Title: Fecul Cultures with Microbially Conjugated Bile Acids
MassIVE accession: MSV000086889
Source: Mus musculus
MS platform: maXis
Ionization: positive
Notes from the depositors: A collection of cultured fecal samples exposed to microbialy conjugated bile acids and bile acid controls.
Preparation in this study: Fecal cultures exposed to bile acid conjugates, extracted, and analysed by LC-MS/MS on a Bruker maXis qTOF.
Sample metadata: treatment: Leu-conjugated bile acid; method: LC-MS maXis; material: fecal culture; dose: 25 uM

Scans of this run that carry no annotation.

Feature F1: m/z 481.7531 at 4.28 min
mz,intensity
120.0792,100
326.1693,45
223.1080,44
227.1003,43
245.1273,29
217.1322,27
471.2182,24
199.1063,12
171.1099,10
143.1151,10
268.1655,8
298.1711,8
472.2267,6
387.2381,6
327.1724,6
415.2311,6
473.2398,5
121.0821,5

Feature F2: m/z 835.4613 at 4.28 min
mz,intensity
835.4600,100
229.1524,63
421.1698,56
292.1271,30
730.3754,17
686.3940,14
617.2914,12
136.0732,12
422.1712,9
530.2937,9
440.2534,8
293.1316,7
562.2070,7
230.1572,7
181.0950,7
731.3909,6
625.3782,6
787.4014,6

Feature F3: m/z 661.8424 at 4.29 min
mz,intensity
230.1123,100
300.1898,54
201.1253,31
231.1126,18
173.1266,13
594.3219,10
235.1431,9
463.2509,8
301.1975,7
255.1689,7
245.1104,7
136.0741,7
365.2158,6
595.3245,5
464.2452,5
202.1245,5
252.0912,4
246.1166,4

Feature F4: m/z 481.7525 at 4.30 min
mz,intensity
120.0799,100
223.1057,56
326.1696,47
227.1017,46
245.1266,30
217.1322,29
471.2219,21
143.1166,12
268.1663,11
199.1080,10
224.1068,9
171.1116,9
121.0819,7
415.2331,7
298.1739,7
327.1735,6
472.2227,6
228.1032,5

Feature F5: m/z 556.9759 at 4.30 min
mz,intensity
229.1534,100
292.1263,33
136.0748,24
181.0954,21
421.1715,20
230.1570,14
169.1329,12
197.1275,8
275.1020,8
293.1298,7
326.1713,6
258.1028,4
280.1642,4
264.1311,4
183.1466,4
310.2091,3
209.0918,3
181.0598,3

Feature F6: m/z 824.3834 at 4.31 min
mz,intensity
229.1529,100
562.2162,90
440.2470,76
491.1758,66
360.1908,57
288.1168,29
492.1797,28
244.1263,28
534.2219,27
563.2166,25
441.2509,23
822.4583,19
361.1906,16
230.1593,15
473.1724,13
463.2576,12
263.1347,12
245.1266,12

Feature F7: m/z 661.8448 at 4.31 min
mz,intensity
245.1086,100
300.1893,23
201.1199,22
230.1104,18
246.1134,14
583.3171,13
496.3148,12
584.3323,6
455.2671,6
242.1457,6
231.1139,6
120.0798,6
397.2376,6
148.0589,5
215.1331,5
463.2498,5
293.1315,4
431.2211,4

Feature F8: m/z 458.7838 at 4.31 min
mz,intensity
229.1551,100
365.1940,53
347.1816,19
110.0703,13
366.1938,12
230.1591,12
223.1518,9
251.1528,5
348.1879,5
138.0663,5
302.1505,4
233.1435,4
184.1509,4
325.1896,4
136.0712,3
183.1482,3
235.1218,3
346.2168,3

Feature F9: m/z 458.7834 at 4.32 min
mz,intensity
229.1535,100
365.1920,40
347.1789,16
251.1486,13
110.0702,11
230.1554,10
366.1892,7
348.1708,7
233.1366,5
200.1351,5
183.1495,4
337.1995,4
223.1564,4
252.1509,3
235.1350,3
450.2744,3
330.1496,3
136.0752,3

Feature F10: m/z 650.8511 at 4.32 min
mz,intensity
230.1112,100
300.1902,26
231.0972,18
201.1203,12
244.1250,8
609.3348,8
365.2165,8
173.1295,7
337.2195,6
463.2426,5
594.3162,5
136.0725,5
263.1371,5
595.3386,5
301.1907,5
338.2206,5
229.1434,4
215.1342,4

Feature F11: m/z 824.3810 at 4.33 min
mz,intensity
244.1280,100
229.1538,94
562.2100,54
440.2466,47
360.1951,40
491.1747,29
441.2548,21
245.1328,15
492.1831,14
288.1200,13
212.1061,12
656.3323,11
230.1554,11
647.3107,10
563.2147,9
300.1891,8
473.1691,8
361.1907,8

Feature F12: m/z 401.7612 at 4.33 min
mz,intensity
251.1497,100
229.1539,94
234.1210,38
376.1919,24
364.2293,23
252.1512,18
166.0589,17
279.1467,16
223.1530,12
365.2362,12
110.0712,10
138.0629,9
211.1334,9
190.1295,7
287.0581,7
120.0887,6
177.0840,6
143.0279,6

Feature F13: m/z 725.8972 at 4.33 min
mz,intensity
245.1108,100
624.3641,36
246.1133,14
583.3086,9
229.1520,8
525.3047,6
584.3090,6
373.1628,6
625.3661,6
215.1365,5
606.3575,5
508.2740,5
175.1010,5
120.0793,5
244.1244,5
383.2459,4
324.1350,4
255.1150,4

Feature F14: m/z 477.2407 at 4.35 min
mz,intensity
245.1115,100
120.0798,38
295.1404,22
217.1311,19
267.1436,18
394.2120,15
246.1185,10
296.1472,9
227.0999,8
318.1778,7
370.1953,7
121.0796,7
161.0738,6
247.1370,6
218.1380,5
415.2387,5
392.1920,5
398.2039,4

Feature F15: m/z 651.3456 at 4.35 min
mz,intensity
231.0951,100
201.1212,21
609.3371,19
230.1114,19
300.1895,19
365.2176,13
595.3062,12
232.0989,9
173.1286,7
560.3073,6
463.2560,6
337.2279,5
213.0872,5
596.3110,4
244.1316,3
395.1957,3
399.2020,3
610.3366,3

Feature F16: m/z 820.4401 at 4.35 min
mz,intensity
244.1267,100
245.1320,24
656.3252,13
620.3337,12
360.1883,9
592.3514,7
229.1505,6
357.2140,6
621.3452,5
657.3171,5
334.1976,4
147.0743,4
440.2482,4
227.0992,4
770.4124,4
185.1602,3
376.2381,3
226.1189,3

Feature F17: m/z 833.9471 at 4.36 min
mz,intensity
229.1512,100
421.1694,53
640.3666,43
244.1275,38
339.1982,33
187.1050,32
231.1609,28
292.1269,23
323.1714,21
759.9081,20
318.1989,20
136.0759,19
759.3945,18
392.1880,17
491.2563,17
617.3074,17
293.1093,15
422.1599,14

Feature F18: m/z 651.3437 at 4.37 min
mz,intensity
231.0993,100
300.1925,29
609.3454,17
595.3087,12
201.1243,12
232.1020,11
230.1117,11
365.2157,11
463.2579,10
244.1324,8
233.0982,8
301.1928,7
263.1373,7
596.3027,7
245.1273,6
610.3434,6
337.2284,5
256.1735,5

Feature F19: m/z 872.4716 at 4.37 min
mz,intensity
244.1273,100
245.1275,20
656.3251,17
463.2491,11
300.1886,10
707.3730,7
657.3238,6
435.2636,3
357.2065,3
201.1259,3
246.1323,3
464.2527,3
864.4496,3
708.3699,2

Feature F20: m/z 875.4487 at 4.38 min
mz,intensity
244.1271,100
300.1921,16
245.1282,15
657.3278,13
656.3215,12
463.2509,12
357.2070,5
707.3798,4
708.3823,4
464.2593,4
229.1554,3
246.1263,3
863.9412,3
201.1221,3
263.1359,3
215.1387,3
173.1273,3
227.0999,3

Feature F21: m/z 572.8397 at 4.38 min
mz,intensity
229.1531,100
201.1214,30
244.1284,17
230.1565,16
173.1266,9
413.2010,6
300.1873,6
337.2233,6
136.0747,6
183.1473,6
211.1389,5
365.1838,5
479.2609,5
86.0989,4
86.0865,4
245.1251,4
565.3036,4
209.0564,3

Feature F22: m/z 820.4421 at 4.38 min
mz,intensity
244.1292,100
229.1543,15
231.1713,12
245.1139,12
620.3476,12
186.0727,10
656.3314,10
230.1090,9
263.1407,9
657.3043,9
376.2280,8
592.3636,8
818.2673,7
357.2047,7
356.1469,6
609.3235,6
184.1476,6
395.2248,6

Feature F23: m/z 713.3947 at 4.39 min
mz,intensity
640.3690,100
392.1896,44
641.3786,27
231.1696,27
187.1064,26
211.1409,25
639.3453,24
323.1741,24
183.1492,15
508.3114,14
318.2016,14
638.8354,11
296.1507,10
295.1406,10
395.2346,10
410.2022,10
526.2617,9
539.2554,8

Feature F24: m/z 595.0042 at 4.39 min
mz,intensity
229.1511,100
230.1555,17
277.1504,16
258.1055,14
169.1293,13
249.1538,11
593.3259,11
136.0721,10
101.0684,9
405.2094,9
592.3062,8
534.2529,8
344.1616,7
197.1278,7
292.1303,7
230.1126,6
468.2497,6
469.2478,6

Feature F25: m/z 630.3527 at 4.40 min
mz,intensity
229.1534,100
187.1066,18
230.1582,14
249.1267,10
227.1042,9
475.2203,7
583.3286,7
150.0573,6
171.1491,6
215.1030,5
199.1065,4
199.1416,4
326.1675,3
476.2212,3
342.1778,3
603.2963,2
231.1604,2

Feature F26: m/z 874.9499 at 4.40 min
mz,intensity
244.1266,100
245.1310,23
656.3250,15
463.2520,11
300.1884,11
657.3110,8
707.3798,7
230.1144,7
864.9731,6
201.1210,6
301.1924,5
874.9600,5
485.2317,4
864.4641,4
464.2596,4
147.0722,4
229.1616,3
187.1037,3

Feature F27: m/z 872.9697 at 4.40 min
mz,intensity
244.1280,100
300.1891,16
245.1258,12
656.3210,11
229.1531,11
707.3782,11
463.2616,7
201.1219,6
357.2108,5
657.3344,4
560.3070,4
658.3315,4
301.1955,3
147.0731,3
464.2541,3
395.1931,3
855.4832,3
358.2014,3

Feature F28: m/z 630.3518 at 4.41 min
mz,intensity
229.1516,100
230.1559,12
187.1048,11
215.0995,6
461.2799,3

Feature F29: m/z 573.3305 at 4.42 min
mz,intensity
229.1544,100
201.1192,19
244.1275,15
230.1576,11
227.0977,6
251.1475,6
300.1888,5
174.1248,5
202.1291,4
324.2297,4
86.1007,4
479.2480,4
433.2942,4
167.1165,4
110.0713,4
188.1361,3
170.1401,3
376.1957,3

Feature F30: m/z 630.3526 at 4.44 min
mz,intensity
229.1522,100
187.1058,12
230.1560,12
215.1006,5

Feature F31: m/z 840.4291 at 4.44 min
mz,intensity
350.1483,100
229.1516,57
513.2096,54
612.2798,29
322.1536,27
514.2141,23
351.1496,18
328.2211,15
613.2787,14
584.2771,10
230.1544,9
235.1406,9
159.0914,8
585.2753,7
136.0705,7
305.1238,5
187.1081,5
427.1947,5

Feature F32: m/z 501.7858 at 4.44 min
mz,intensity
229.1526,100
185.1628,74
383.2278,62
213.1588,47
245.1285,30
286.1736,30
217.1322,25
136.0726,23
399.2034,19
261.1205,13
155.0779,11
384.2300,11
233.1258,9
230.1582,8
252.1311,7
408.1977,7
246.1325,7
388.1881,7

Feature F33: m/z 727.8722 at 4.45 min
mz,intensity
279.1307,100
280.1370,27
183.1479,12
229.1505,12
539.2413,11
211.1405,9
157.1287,7
227.1051,6
281.1384,6
201.1186,6
652.3325,5
263.1334,5
540.2562,5
606.8223,4
358.1296,4
212.1379,4
559.3525,4
450.2374,4

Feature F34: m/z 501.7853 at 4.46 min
mz,intensity
229.1538,100
383.2276,52
185.1625,46
136.0747,33
213.1609,31
217.1322,25
286.1761,23
230.1606,19
245.1262,16
261.1211,14
233.1256,12
120.0798,11
399.2007,10
408.1907,10
384.2308,8
155.0817,8
380.2037,7
358.2111,6

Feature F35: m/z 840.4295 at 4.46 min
mz,intensity
229.1528,100
513.2107,88
350.1511,65
612.2771,32
514.2161,31
351.1484,26
584.2908,23
328.2204,17
159.0900,15
230.1562,15
468.1912,14
322.1544,14
613.2771,9
339.1962,9
449.2144,9
263.1306,8
183.1470,8
333.1267,7

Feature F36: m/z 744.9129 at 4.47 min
mz,intensity
229.1517,100
437.2010,41
550.2864,24
409.2021,20
230.1557,18
441.3053,15
438.2005,14
742.4325,8
607.2911,8
169.1310,6
338.1479,6
526.8083,5
442.3099,5
197.1250,5
120.0750,4
598.3865,4
484.2957,4
288.0490,4

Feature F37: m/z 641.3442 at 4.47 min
mz,intensity
229.1529,100
641.3375,16
211.1417,11
364.2137,9
187.1038,9
263.1353,9
321.1487,8
181.0979,8
237.1350,8
281.1419,8
326.1878,7
215.0997,7
120.0834,7
263.1068,6
227.1091,6
234.1697,6
327.2583,6
249.1227,6

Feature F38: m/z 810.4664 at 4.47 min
mz,intensity
360.1908,100
361.1971,16
229.1569,15
459.2553,9
302.1715,6
808.3929,5
429.1722,4
133.0550,4
330.0235,4
185.1566,4
186.1270,4
460.2586,4
230.1623,4
632.8763,4
157.1311,4
340.2223,4
215.1432,3
267.0493,3

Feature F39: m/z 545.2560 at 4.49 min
mz,intensity
229.1335,100
383.1957,92
201.1056,73
173.1130,61
300.1648,56
286.1508,22
384.1976,22
245.1068,19
399.1660,15
230.1376,14
155.0662,11
217.1146,10
301.1678,10
530.2520,10
202.1097,9
136.0637,8
463.2166,8
263.1140,8

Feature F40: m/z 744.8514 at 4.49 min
mz,intensity
229.1332,100
437.1649,54
550.2379,26
409.1722,16
338.1058,13
438.1670,12
607.2574,12
230.1381,11
169.1171,11
551.2443,8
686.3408,8
410.1740,6
197.1091,5
367.1995,5
310.1832,5
439.1707,5
530.2570,4
608.2586,4

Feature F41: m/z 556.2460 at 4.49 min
mz,intensity
173.1125,100
201.1045,67
229.1340,33
383.1930,27
300.1663,27
136.0625,20
263.1194,18
384.1944,17
235.1221,11
286.1500,11
360.1663,10
230.1298,8
174.1176,7
301.1607,6
337.1906,6
405.1819,6
442.1819,6
308.1338,6

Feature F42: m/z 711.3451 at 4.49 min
mz,intensity
344.1508,100
496.2696,28
227.0825,27
640.3124,15
229.1348,12
392.1553,11
345.1560,10
583.2787,10
231.1487,8
211.1234,7
393.1536,6
497.2814,6
397.2101,6
187.0929,6
639.2958,6
478.2599,5
455.2327,5
641.3209,5

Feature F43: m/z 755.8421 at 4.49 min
mz,intensity
229.1337,100
437.1613,32
550.2388,20
230.1392,14
755.8356,12
409.1745,12
338.1093,12
607.2558,11
169.1170,10
530.2474,10
438.1707,10
686.3432,9
360.1605,9
361.1609,8
745.3591,8
302.1235,8
371.1647,8
410.1761,6

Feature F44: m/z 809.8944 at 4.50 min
mz,intensity
360.1612,100
361.1674,24
229.1303,12
459.2176,8
200.1167,6
395.2393,5
263.1008,4
231.1286,4
177.0494,4
245.1100,4
212.0863,4
129.0900,4
449.1922,4
228.1016,4
725.2256,4
564.2588,3
278.1611,3
171.0991,3

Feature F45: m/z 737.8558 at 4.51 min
mz,intensity
229.1333,100
230.1356,15
187.1288,14
215.1162,9
737.8464,8
330.1332,8
245.0927,5
558.2188,5
401.2017,5
429.1883,4
215.0854,4
583.2667,4
187.0890,3
312.1215,3
439.2388,3
627.2609,3
263.1119,3
559.2313,3

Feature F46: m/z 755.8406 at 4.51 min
mz,intensity
229.1347,100
437.1628,61
550.2389,28
755.8408,27
530.2477,21
438.1643,19
409.1774,15
169.1173,15
551.2294,15
360.1661,14
197.1097,12
607.2692,12
338.0996,10
687.3369,9
302.1212,8
230.1339,7
371.1624,7
376.1911,6

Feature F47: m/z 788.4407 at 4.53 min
mz,intensity
229.1529,100
215.1353,21
230.1560,17
187.1430,17
316.1843,9
439.3052,8
788.4410,6
413.2427,6
211.1382,5
550.2846,4
552.3649,4
216.1416,4
217.0768,4
689.4324,4
431.2039,4
137.0957,4
323.1536,4
512.2692,4

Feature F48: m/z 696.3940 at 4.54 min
mz,intensity
245.1112,100
200.1368,31
228.1308,23
583.3253,21
584.3261,17
342.1738,11
295.1407,9
455.2668,7
229.1506,6
267.1445,6
638.3420,5
246.1153,5
314.1896,5
201.1380,4
682.3987,4
171.1417,4
217.1291,4
496.3030,4

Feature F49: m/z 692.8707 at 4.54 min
mz,intensity
245.1115,100
295.1434,41
200.1365,36
583.3210,32
228.1284,25
455.2599,14
267.1478,11
342.1826,10
638.3537,10
394.2117,9
296.1398,8
466.2505,8
183.1090,7
268.1534,6
86.0937,6
584.3276,6
555.3298,5
676.3638,5

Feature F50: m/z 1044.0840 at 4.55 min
mz,intensity
245.1111,100
827.4265,28
828.4304,14
373.1661,13
246.1135,12
583.3176,7
829.4474,4
926.4996,3
374.1671,3
764.4352,2
1044.0939,2
765.4294,2

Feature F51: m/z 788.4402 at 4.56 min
mz,intensity
229.1525,100
187.1423,22
215.1357,16
230.1552,15
316.1854,12
431.2123,7
788.4344,6
439.2870,6
659.3276,6
530.2795,5
216.1393,4
531.2855,4
502.2841,3
689.4290,3
316.1463,3
231.1566,3
188.1409,2
432.2078,2

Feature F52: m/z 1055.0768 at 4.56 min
mz,intensity
245.1102,100
827.4357,50
828.4309,19
246.1144,16
373.1679,14
322.1415,12
583.3263,10
1044.0813,8
647.3145,7
926.5059,7
648.3104,6
247.1119,6
356.1404,6
486.2480,6
584.3248,5
927.4795,5
829.4429,5
904.4847,4

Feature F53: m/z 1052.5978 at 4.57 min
mz,intensity
245.1118,100
827.4338,56
828.4319,26
246.1171,18
373.1722,11
583.3246,8
486.2557,8
322.1438,8
927.4935,7
829.4484,7
904.4665,5
647.3141,5
229.1475,4
1044.6178,4
638.3572,4
764.4346,3
904.4228,3
455.2543,3

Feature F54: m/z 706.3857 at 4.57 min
mz,intensity
200.1366,100
245.1117,75
228.1330,46
175.1056,45
306.1454,44
246.1127,20
631.3076,19
229.1417,15
199.1441,15
104.0521,12
632.3254,11
633.6489,10
326.1764,10
583.3235,10
169.1287,10
227.1019,9
314.1831,9
405.2061,8

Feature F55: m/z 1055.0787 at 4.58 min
mz,intensity
245.1123,100
827.4374,30
828.4335,16
1055.0686,11
373.1739,9
1052.5466,9
647.3068,8
1053.5604,7
583.3282,7
829.4363,6
926.5208,5
322.1392,5
246.1135,4
1044.0848,4
969.0589,4
927.4836,4
905.4636,4
920.0059,4

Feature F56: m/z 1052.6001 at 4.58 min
mz,intensity
245.1103,100
827.4231,46
828.4255,20
373.1700,13
246.1176,10
1043.5880,9
926.4982,9
905.4484,9
1044.0747,7
829.4247,7
486.2502,7
1044.5857,5
927.4890,4
584.3264,4
941.0121,4
648.3108,3
1045.0759,3
583.3210,3

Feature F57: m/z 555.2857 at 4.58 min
mz,intensity
120.0792,100
223.1071,100
227.1011,40
219.1474,36
247.1434,27
326.1717,21
471.2190,20
245.1277,19
217.1334,13
220.1533,10
473.2363,8
548.2712,7
322.1736,7
327.1735,7
415.2330,7
224.1132,6
472.2329,6
318.1866,6

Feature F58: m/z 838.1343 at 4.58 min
mz,intensity
245.1128,100
653.3590,19
583.3312,13
246.1150,11
654.3643,8
453.2452,5
247.1164,5
827.4475,5
635.3638,5
638.3466,5
584.3269,4
373.1708,4
342.1850,4
682.3958,4
624.3869,4
229.1540,4
625.3746,3
228.1341,3

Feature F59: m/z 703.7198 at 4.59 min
mz,intensity
245.1115,100
200.1372,56
228.1330,22
246.1116,21
229.1521,20
306.1518,14
583.3171,14
169.1301,13
584.3281,13
638.3466,12
118.0869,11
175.1082,11
405.2175,10
197.1355,8
261.1234,7
373.1677,7
183.1081,7
631.3044,7

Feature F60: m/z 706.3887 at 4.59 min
mz,intensity
200.1373,100
245.1097,41
228.1355,34
201.1402,21
171.1422,11
229.1413,11
583.3134,11
246.1096,11
175.1049,11
584.3307,9
467.7818,9
183.1125,9
203.1029,8
155.1188,8
199.1472,8
296.1918,8
197.1353,7
631.3110,7
